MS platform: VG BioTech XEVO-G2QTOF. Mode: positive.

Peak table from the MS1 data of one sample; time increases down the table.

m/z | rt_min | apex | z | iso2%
191.141 | 5.17 | 6.5e2 | - | -
339.102 | 5.17 | 1.2e3 | - | -
576.304 | 5.17 | 1.4e3 | - | -
301.214 | 5.17 | 8.2e2 | - | -
551.229 | 5.17 | 6.4e2 | - | -
536.238 | 5.18 | 1.2e3 | - | -
592.300 | 5.18 | 9.4e2 | - | -
191.143 | 5.18 | 5.7e2 | - | -
550.213 | 5.18 | 5.6e2 | - | -
568.226 | 5.18 | 6.2e2 | - | -
457.298 | 5.18 | 1.3e3 | - | -
175.148 | 5.18 | 6.7e2 | - | -
554.253 | 5.18 | 6.9e2 | - | -
215.181 | 5.18 | 6.7e2 | - | -
765.356 | 5.18 | 5.8e2 | - | -
459.310 | 5.19 | 6.6e2 | 1 | -
593.281 | 5.19 | 6.5e2 | - | -
123.082 | 5.19 | 5.9e2 | - | -
551.222 | 5.19 | 7.3e2 | - | -
469.258 | 5.19 | 1.2e3 | - | -
303.234 | 5.19 | 1.2e3 | - | -
550.221 | 5.19 | 1.1e3 | - | -
285.224 | 5.19 | 9.5e2 | - | -
405.288 | 5.19 | 5.8e2 | - | -
233.191 | 5.19 | 8.7e2 | - | -
339.107 | 5.20 | 1.5e3 | - | -
487.267 | 5.20 | 5.6e2 | - | -
325.114 | 5.20 | 5.6e2 | - | -
441.297 | 5.20 | 1.3e3 | - | -
550.203 | 5.20 | 5.7e2 | - | -
567.215 | 5.20 | 1.4e3 | - | -
399.147 | 5.20 | 8.2e2 | - | -
215.179 | 5.20 | 1.2e3 | - | -
433.236 | 5.20 | 6.1e2 | - | -
459.300 | 5.20 | 5.6e2 | - | -
123.080 | 5.22 | 1.9e3 | - | -
404.182 | 5.22 | 6.7e2 | - | -
531.205 | 5.22 | 6.6e2 | - | -
1192.548 | 5.22 | 5.4e2 | - | -
469.254 | 5.23 | 8.1e2 | - | -
277.632 | 5.23 | 7.0e2 | - | -
551.218 | 5.23 | 6.3e2 | - | -
441.303 | 5.23 | 1.2e3 | - | -
302.186 | 5.23 | 8.5e2 | - | -
1131.577 | 5.23 | 8.4e2 | 1 | -
1194.597 | 5.23 | 7.5e2 | - | -
265.157 | 5.23 | 6.7e2 | - | -
1217.568 | 5.23 | 5.7e2 | - | -
170.089 | 5.23 | 1.3e3 | 1 | -
1211.543 | 5.23 | 1.2e3 | - | -
305.248 | 5.23 | 1.2e3 | 1 | -
1192.505 | 5.23 | 1.0e3 | - | -
1214.594 | 5.23 | 8.3e2 | - | -
1212.614 | 5.23 | 6.8e2 | - | -
1194.618 | 5.24 | 5.5e2 | - | -
1215.060 | 5.24 | 5.4e2 | - | -
1214.550 | 5.24 | 1.6e3 | - | -
404.190 | 5.24 | 1.5e3 | 1 | -
1212.547 | 5.24 | 1.0e3 | 2 | -
277.632 | 5.24 | 9.7e2 | - | -
451.245 | 5.24 | 8.9e2 | - | -
753.328 | 5.24 | 8.0e2 | - | -
1217.548 | 5.24 | 7.6e2 | - | -
1130.591 | 5.24 | 7.2e2 | - | -
1197.582 | 5.24 | 5.9e2 | - | -
1194.526 | 5.24 | 5.6e2 | - | -
1130.557 | 5.24 | 8.2e2 | - | -
1192.530 | 5.24 | 6.9e2 | - | -
1108.580 | 5.24 | 6.5e2 | - | -
1196.605 | 5.24 | 1.2e3 | - | -
1112.541 | 5.24 | 7.8e2 | 1 | -
1110.597 | 5.24 | 7.6e2 | 1 | 88
1054.494 | 5.24 | 6.4e2 | - | -
1217.598 | 5.24 | 1.0e3 | - | -
1213.526 | 5.24 | 9.7e2 | - | -
1194.575 | 5.24 | 8.9e2 | - | -
578.320 | 5.25 | 5.6e2 | - | -
1192.491 | 5.25 | 5.5e2 | - | -
1197.605 | 5.25 | 7.3e2 | - | -
1214.594 | 5.25 | 6.1e2 | - | -
1213.040 | 5.25 | 7.7e2 | - | -
425.197 | 5.25 | 7.1e2 | - | -
1040.498 | 5.25 | 6.7e2 | - | -
284.170 | 5.25 | 6.1e2 | - | -
305.245 | 5.25 | 1.1e3 | 1 | -
1124.547 | 5.25 | 9.3e2 | - | -
1113.568 | 5.25 | 6.6e2 | - | -
265.161 | 5.25 | 6.3e2 | - | -
1113.526 | 5.25 | 5.4e2 | 1 | -
287.236 | 5.26 | 8.6e2 | - | -
874.359 | 5.26 | 7.4e2 | - | -
1110.575 | 5.26 | 6.5e2 | - | -
1196.582 | 5.26 | 7.9e2 | - | -
1215.616 | 5.26 | 5.7e2 | - | -
111.020 | 5.26 | 6.2e2 | - | -
795.345 | 5.27 | 5.6e2 | 1 | -
305.249 | 5.27 | 1.2e3 | - | -
453.254 | 5.27 | 5.6e2 | - | -
549.223 | 5.27 | 6.6e2 | - | -
795.372 | 5.28 | 1.1e3 | - | -
